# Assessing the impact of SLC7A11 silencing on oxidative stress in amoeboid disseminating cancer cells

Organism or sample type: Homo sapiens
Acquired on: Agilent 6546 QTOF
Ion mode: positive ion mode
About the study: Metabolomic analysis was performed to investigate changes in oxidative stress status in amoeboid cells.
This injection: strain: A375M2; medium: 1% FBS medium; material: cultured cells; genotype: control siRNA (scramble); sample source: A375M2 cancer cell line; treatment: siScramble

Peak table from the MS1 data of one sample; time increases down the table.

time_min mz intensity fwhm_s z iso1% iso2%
13.05 403.228 4.5e3 5 - - -
13.07 287.303 1.6e4 6 - - -
13.07 174.057 5.7e3 4 - - -
13.09 356.360 1.1e4 6 - - -
13.09 1135.709 6.5e3 14 - - -
13.09 1277.899 5.7e3 8 - - -
13.09 1277.788 5.6e3 26 - - -
13.09 249.154 5.0e3 38 - - -
13.09 357.361 4.7e3 7 - - -
13.10 147.079 1.3e4 5 - - -
13.10 396.890 4.6e3 6 - - -
13.10 1024.628 4.4e3 17 - - -
13.12 1022.524 5.9e3 14 - - -
13.14 632.784 6.1e3 170 - - -
13.14 447.253 4.4e3 4 - - -
13.15 1136.154 7.8e3 21 - - -
13.15 654.763 4.8e3 64 - - -
13.15 648.749 4.6e3 143 - - -
13.17 218.909 4.6e3 113 - - -
13.19 346.255 1.2e4 6 - - -
13.19 313.196 9.3e3 5 - - -
13.19 1022.436 6.2e3 15 - - -
13.19 109.942 5.2e3 115 - - -
13.20 389.247 1.7e4 13 1 31 -
13.20 610.808 5.0e3 5 - - -
13.20 440.856 4.4e3 6 - - -
13.22 102.942 5.5e3 61 - - -
13.24 1022.437 4.8e3 22 - - -
13.24 353.348 4.8e3 8 - - -
13.24 192.100 4.5e3 4 - - -
13.25 301.113 1.1e4 6 - - -
13.29 386.371 1.1e4 5 - - -
13.29 450.806 7.4e3 50 - - -
13.29 418.874 5.1e3 47 - - -
13.29 252.863 4.9e3 90 - - -
13.30 372.149 9.0e3 9 - - -
13.30 236.908 5.0e3 18 - - -
13.32 524.243 6.8e3 4 - - -
13.32 331.212 5.6e3 6 - - -
13.32 1135.939 4.9e3 22 - - -
13.34 118.946 5.0e3 134 - - -
13.34 353.350 4.6e3 9 - - -
13.35 221.188 8.2e3 12 - - -
13.35 246.240 6.0e3 4 - - -
13.37 1277.926 6.9e3 23 - - -
13.37 626.772 4.9e3 31 - - -
13.37 353.312 4.6e3 4 - - -
13.39 338.154 1.3e4 6 - - -
13.39 1022.338 5.3e3 10 - - -
13.39 1136.144 4.9e3 10 - - -
13.39 1280.530 4.6e3 6 - - -
13.40 440.859 6.8e3 238 - - -
13.42 289.119 7.2e3 4 - - -
13.44 240.266 1.4e4 6 - - -
13.44 226.251 1.3e4 6 - - -
13.44 1136.266 4.4e3 17 - - -
13.45 975.281 5.0e3 6 - - -
13.45 654.768 4.7e3 36 - - -
13.45 462.837 4.6e3 47 - - -
13.49 306.178 1.9e4 6 1 29 -
13.49 633.332 1.5e4 4 - - -
13.49 190.084 1.4e4 7 - - -
13.49 344.134 1.1e4 6 - - -
13.49 340.318 8.0e3 8 - - -
13.49 296.292 7.7e3 8 - - -
13.49 379.325 6.0e3 7 - - -
13.49 310.308 5.4e3 7 - - -
13.49 143.116 4.6e3 5 - - -
13.50 315.175 9.3e3 12 - - -
13.50 339.334 6.9e3 10 - - -
13.54 632.791 4.7e3 17 - - -
13.54 1135.707 4.5e3 21 - - -
13.55 588.823 5.3e3 8 - - -
13.57 357.084 1.5e4 6 - - -
13.57 301.318 8.6e3 7 - - -
13.59 387.232 4.4e3 11 - - -
13.60 485.165 9.5e3 6 - - -
13.60 1136.153 4.5e3 6 - - -
13.62 375.167 9.9e3 5 - - -
13.62 396.894 6.0e3 66 - - -
13.64 298.868 1.4e4 189 - - -
13.64 493.012 8.1e3 5 - - -
13.64 320.158 4.7e3 5 - - -
13.65 626.764 5.3e3 78 - - -
13.67 398.129 1.1e4 6 - - -
13.69 461.268 6.4e3 17 - - -
13.69 396.896 6.3e3 39 - - -
13.70 450.807 8.8e3 119 - - -
13.70 239.965 7.3e3 144 - - -
13.74 311.266 6.2e3 4 - - -
13.74 503.276 5.7e3 7 - - -
13.74 1022.646 4.8e3 49 - - -
13.75 254.113 5.4e3 4 - - -
13.77 304.297 6.5e3 15 - - -
13.77 410.816 4.6e3 94 - - -
13.80 478.806 4.7e3 193 - - -
13.80 547.304 4.4e3 9 - - -
13.82 226.178 5.9e3 5 - - -
13.82 418.881 5.0e3 10 - - -
13.84 471.216 1.5e4 12 1 29 -
13.84 198.184 4.7e3 4 - - -
13.89 282.903 4.7e3 128 - - -
13.89 158.968 4.5e3 87 - - -
13.90 434.841 1.2e4 214 - - -
13.92 424.108 1.0e4 5 - - -
13.92 456.824 8.8e3 246 - - -
13.94 471.179 8.8e3 5 - - -
13.95 1208.596 6.2e3 6 - - -
13.95 1208.736 5.6e3 8 - - -
13.95 626.769 4.6e3 68 - - -
13.97 1208.875 5.8e3 7 - - -
13.97 1208.717 4.8e3 6 - - -
13.99 1208.583 4.9e3 6 - - -
14.00 420.206 9.6e3 7 1 33 -
14.00 196.915 8.8e3 14 - - -
14.00 654.765 5.0e3 65 - - -
14.00 339.370 4.8e3 44 - - -
14.00 922.007 4.6e3 7 - - -
14.04 186.220 1.6e4 6 - - -
14.04 236.908 4.9e3 19 - - -
14.05 117.930 9.6e3 94 - - -
14.07 263.123 1.7e4 5 - - -
14.07 440.862 4.9e3 11 - - -
14.09 237.183 4.6e3 5 - - -
14.09 676.747 4.5e3 64 - - -
14.10 126.935 7.3e3 105 - - -
14.10 221.188 5.0e3 25 - - -
14.12 418.880 5.0e3 12 - - -
14.14 396.893 5.5e3 63 - - -
14.15 588.822 6.1e3 61 - - -
14.17 610.803 6.1e3 94 - - -
14.17 462.842 4.5e3 11 - - -
14.19 447.289 2.0e4 16 1 28 -
14.19 118.927 5.6e3 143 - - -
14.19 295.149 5.4e3 14 - - -
14.22 490.294 7.3e3 10 - - -
14.22 202.215 4.5e3 5 - - -
14.24 341.154 7.4e3 22 - - -
14.24 418.876 6.8e3 198 - - -
14.24 289.138 6.1e3 7 - - -
14.24 217.103 4.5e3 70 - - -
14.27 282.891 6.8e3 173 - - -
14.30 235.203 5.2e3 21 - - -
14.32 536.279 2.2e4 5 1 39 -
14.32 514.297 1.5e4 5 - - -
14.32 424.109 1.1e4 5 - - -
14.34 453.377 2.2e4 6 1 35 -
14.34 218.888 8.7e3 192 - - -
14.34 267.117 6.2e3 6 - - -
14.35 589.449 1.6e4 5 1 33 -
14.35 444.356 1.6e4 6 1 37 -
14.37 360.272 1.5e4 5 1 24 -
14.39 236.908 5.6e3 15 - - -
14.40 345.308 1.5e4 5 - - -
14.40 355.329 8.3e3 6 - - -
14.40 349.181 4.8e3 50 - - -
14.42 348.184 7.0e3 5 - - -
14.44 467.392 8.6e3 5 1 42 -
14.44 311.190 4.8e3 25 - - -
14.45 235.129 6.6e3 12 - - -
14.47 626.241 1.2e4 5 1 45 -
14.47 608.230 1.1e4 6 1 51 -
14.47 394.850 6.2e3 127 - - -
14.47 332.597 5.7e3 5 - - -
14.49 321.145 1.4e4 5 - - -
14.49 336.176 8.6e3 5 - - -
14.50 386.378 5.5e3 23 - - -
14.52 281.097 5.1e3 6 - - -
14.54 337.196 8.9e3 7 - - -
14.55 214.926 1.0e4 10 - - -
14.55 326.867 7.3e3 245 - - -
14.59 523.176 1.4e4 5 1 28 -
14.59 226.251 7.7e3 5 - - -
14.59 183.111 5.1e3 4 - - -
14.59 299.108 4.7e3 6 - - -
14.59 155.080 4.6e3 7 - - -
14.60 318.298 8.3e3 4 - - -
14.60 126.054 5.4e3 33 - - -
14.64 373.217 8.7e3 9 - - -
14.64 267.083 4.5e3 4 - - -
14.65 258.880 1.0e4 259 - - -
14.65 213.145 8.5e3 7 - - -
14.65 491.128 7.2e3 5 - - -
14.67 329.350 5.2e3 8 - - -
14.69 212.117 1.4e4 5 - - -
14.70 202.923 1.0e4 313 - - -
14.70 339.335 6.0e3 33 - - -
14.74 191.105 1.4e4 5 - - -
14.74 119.085 1.3e4 6 - - -
14.75 172.168 6.2e3 4 - - -
14.75 320.850 5.2e3 171 - - -
14.75 348.323 5.1e3 10 - - -
14.75 142.158 4.4e3 4 - - -
14.77 396.884 4.3e3 31 - - -
14.84 271.272 1.4e4 6 - - -
14.84 355.330 7.4e3 5 - - -
14.84 537.391 6.6e3 49 - - -
14.85 279.155 9.1e3 7 - - -
14.87 453.207 8.2e3 5 1 31 -
14.87 296.329 4.6e3 10 - - -
14.91 240.230 1.1e4 5 - - -
14.91 285.288 7.6e3 7 - - -
14.91 567.279 6.4e3 5 1 46 -
14.91 566.842 4.9e3 40 - - -
14.92 301.283 1.0e4 6 1 21 -
14.92 214.926 9.7e3 11 - - -
14.92 320.329 7.0e3 8 - - -
14.92 377.347 5.3e3 8 - - -
14.96 340.280 1.4e4 5 1 27 -
14.96 295.066 1.0e4 6 - - -
14.97 240.134 1.2e4 6 1 17 -
14.97 230.246 8.9e3 6 - - -
14.97 218.153 8.3e3 5 - - -
14.97 539.150 8.2e3 5 - - -
14.99 255.113 5.8e3 7 - - -
15.01 431.195 6.5e3 6 - - -
15.01 437.233 4.4e3 100 - - -
15.04 362.324 1.5e4 6 - - -
15.04 384.306 9.7e3 6 1 33 -
15.06 224.235 6.6e3 4 - - -
15.07 186.220 1.4e4 5 - - -
15.07 252.267 7.6e3 7 - - -
15.07 283.308 6.7e3 6 - - -
15.07 268.298 6.5e3 8 - - -
15.07 269.293 6.0e3 9 - - -
15.07 238.251 5.7e3 6 - - -
15.07 266.283 5.6e3 7 - - -
15.07 255.278 4.6e3 6 - - -
15.07 241.262 4.6e3 7 - - -
15.07 224.905 4.5e3 39 - - -
15.09 326.314 7.7e3 5 - - -
15.11 397.340 1.3e4 6 1 36 -
15.11 548.337 7.1e3 11 - - -
15.11 418.867 5.4e3 11 - - -
15.11 519.309 5.1e3 24 - - -
15.11 484.823 4.6e3 32 - - -
15.12 331.247 1.8e4 4 1 24 -
15.12 365.275 5.3e3 8 - - -
15.12 353.155 5.0e3 7 - - -
15.12 382.340 4.7e3 7 - - -
15.14 343.294 1.8e4 6 1 26 -
15.14 240.230 1.2e4 6 1 21 -
15.14 519.145 7.8e3 6 - - -
15.14 338.340 5.6e3 13 - - -
15.14 610.806 4.8e3 44 - - -
15.19 244.262 4.4e3 17 - - -
15.21 323.303 7.7e3 5 - - -
15.21 246.126 7.3e3 5 - - -
15.21 341.314 5.6e3 5 - - -
15.22 214.927 9.1e3 68 - - -
15.24 339.175 4.8e3 8 - - -
15.26 359.238 6.0e3 9 - - -
15.29 353.387 8.0e3 9 - - -
15.34 250.176 1.5e4 11 - - -
15.34 373.117 9.5e3 7 - - -
15.36 110.008 6.1e3 51 - - -
15.37 200.236 1.7e4 6 - - -
15.37 353.314 4.5e3 7 - - -
15.39 441.207 2.1e4 7 1 20 -
15.39 648.223 1.9e4 6 1 43 -
15.39 258.277 6.8e3 6 - - -
15.41 414.330 1.2e4 5 - - -
15.41 485.233 8.8e3 9 - - -
15.41 254.246 7.0e3 4 - - -
15.41 196.916 5.5e3 8 - - -
15.42 501.386 1.6e4 9 1 44 -
15.42 244.262 1.4e4 5 1 20 -
15.42 402.357 5.0e3 6 - - -
15.42 320.293 4.7e3 7 - - -
15.44 227.123 1.9e4 6 1 14 -
15.44 501.387 1.9e4 6 1 36 -
15.44 471.217 1.1e4 19 1 36 -
15.46 353.155 6.5e3 6 - - -
15.49 301.073 1.7e4 6 1 25 -
15.49 279.092 7.7e3 6 - - -
15.49 402.355 5.6e3 12 - - -
15.51 320.202 1.5e4 6 1 19 -
15.51 242.915 1.1e4 316 - - -
15.51 263.235 7.4e3 12 - - -
15.51 443.229 6.7e3 5 - - -
15.51 311.305 5.4e3 7 1 33 -
15.52 435.151 1.2e4 10 1 35 -
15.52 242.283 6.8e3 6 - - -
15.52 239.966 6.6e3 62 - - -
15.54 426.161 1.0e4 5 - - -
15.54 594.841 4.5e3 45 - - -
15.56 585.401 1.5e4 10 1 41 15
15.59 332.329 7.8e3 10 1 38 -
15.61 450.808 5.5e3 50 - - -
15.62 503.315 5.2e3 14 1 44 -
15.62 632.786 4.4e3 49 - - -
15.64 475.387 4.8e3 5 - - -
15.69 431.259 6.2e3 11 - - -
15.71 367.135 6.9e3 8 - - -
15.71 273.089 4.6e3 6 - - -
15.72 244.262 8.8e3 5 - - -
15.74 416.833 4.4e3 18 - - -
15.76 485.232 4.5e3 5 - - -
15.77 381.186 1.2e4 8 1 20 -
15.79 295.090 6.9e3 6 - - -
15.79 348.849 4.6e3 145 - - -
15.81 228.267 1.8e4 5 1 14 -
15.82 387.320 1.3e4 6 1 29 -
15.82 387.140 6.2e3 6 - - -
15.82 276.267 4.9e3 5 - - -
15.84 228.242 1.7e4 5 1 15 -
15.86 273.090 1.5e4 5 1 27 -
15.86 140.001 4.5e3 36 - - -
15.87 355.330 1.9e4 7 1 34 -
15.87 280.262 9.2e3 5 - - -
15.87 315.298 7.6e3 6 1 29 -
15.91 391.207 5.6e3 9 - - -
15.91 611.247 4.4e3 10 - - -
15.92 611.241 7.9e3 5 1 42 -
15.92 440.849 4.8e3 13 - - -
15.92 335.180 4.7e3 9 - - -
15.94 304.885 7.6e3 226 - - -
15.94 225.195 6.6e3 6 - - -
15.94 773.271 5.9e3 5 1 48 -
15.94 202.179 4.8e3 18 - - -
15.94 348.324 4.6e3 6 - - -
15.94 330.278 4.5e3 6 - - -
15.96 467.156 8.9e3 6 1 34 -
15.96 270.278 5.3e3 6 - - -
15.96 236.909 4.5e3 40 - - -
15.99 244.226 7.9e3 5 - - -
15.99 462.841 5.6e3 185 - - -
16.01 272.257 1.4e4 7 - - -
16.01 563.373 1.3e4 14 1 44 -
16.01 102.090 1.0e4 6 - - -
16.02 329.314 9.1e3 5 - - -
16.02 389.181 6.2e3 6 - - -
16.02 273.145 5.2e3 10 - - -
16.02 541.193 4.4e3 10 - - -
16.04 402.319 1.7e4 5 - - -
16.04 180.929 5.8e3 30 - - -
16.06 296.182 8.2e3 6 - - -
16.06 469.181 6.7e3 5 1 38 -
16.06 342.385 5.5e3 5 - - -
16.06 363.295 4.6e3 6 - - -
16.06 251.125 4.4e3 9 - - -
16.07 265.103 6.6e3 11 - - -
16.09 337.320 9.8e3 9 1 28 -
16.09 664.197 6.8e3 7 1 33 -
16.11 551.207 5.7e3 6 - - -
16.11 242.283 4.4e3 11 - - -
16.12 341.387 1.6e4 17 - - -
16.14 410.372 1.3e4 6 1 29 -
16.16 346.308 4.9e3 4 - - -
16.17 309.083 1.1e4 6 1 25 -
16.19 342.389 5.5e3 22 - - -
16.21 342.372 1.1e4 5 - - -
16.21 570.361 4.8e3 17 - - -
16.22 538.249 1.6e4 6 1 30 -
16.22 249.156 5.8e3 103 - - -
16.22 413.335 4.3e3 7 - - -
16.24 270.278 1.1e4 6 1 20 -
16.26 297.107 4.4e3 5 - - -
16.27 434.333 1.3e4 6 - - -
16.27 380.325 5.1e3 5 - - -
16.29 271.186 2.1e4 7 1 19 -
16.29 486.164 1.4e4 5 1 32 -
16.29 628.197 9.2e3 6 1 35 -
16.29 317.151 7.8e3 6 - - -
16.29 283.273 6.4e3 5 - - -
16.29 502.140 5.0e3 6 - - -
16.31 773.271 1.7e4 7 1 50 15
16.31 342.371 1.3e4 5 - - -
16.31 417.282 6.0e3 6 - - -
16.34 310.157 1.1e4 6 1 23 -
16.34 456.232 4.4e3 8 - - -
16.34 445.311 4.3e3 23 - - -
16.36 340.355 1.9e4 5 1 24 -
16.36 348.324 7.3e3 7 - - -
16.36 293.135 4.9e3 7 - - -
16.37 302.303 7.9e3 6 1 33 -
16.37 337.136 7.5e3 7 - - -
16.37 475.322 7.2e3 239 - - -
16.39 329.314 8.2e3 7 - - -
16.39 369.344 7.6e3 8 - - -
16.39 417.278 6.0e3 12 - - -
16.39 268.262 5.5e3 9 - - -
16.41 355.330 1.3e4 9 1 31 -
16.41 323.267 6.4e3 5 - - -
16.41 430.246 5.8e3 5 - - -
16.41 228.267 4.7e3 7 - - -
16.41 475.126 4.5e3 4 - - -
16.41 169.096 4.4e3 6 - - -
16.42 277.178 2.2e4 6 1 21 -
16.42 351.298 1.1e4 6 - - -
16.42 262.142 9.2e3 6 - - -
16.42 333.135 5.5e3 5 - - -
16.42 374.162 4.5e3 7 - - -
16.44 313.320 7.1e3 10 - - -
16.44 325.103 4.6e3 6 - - -
16.44 413.278 4.4e3 12 - - -
16.46 342.371 1.2e4 6 1 36 -
16.46 316.319 1.2e4 6 1 32 -
16.46 258.277 6.7e3 5 - - -
16.47 107.085 7.1e3 7 - - -
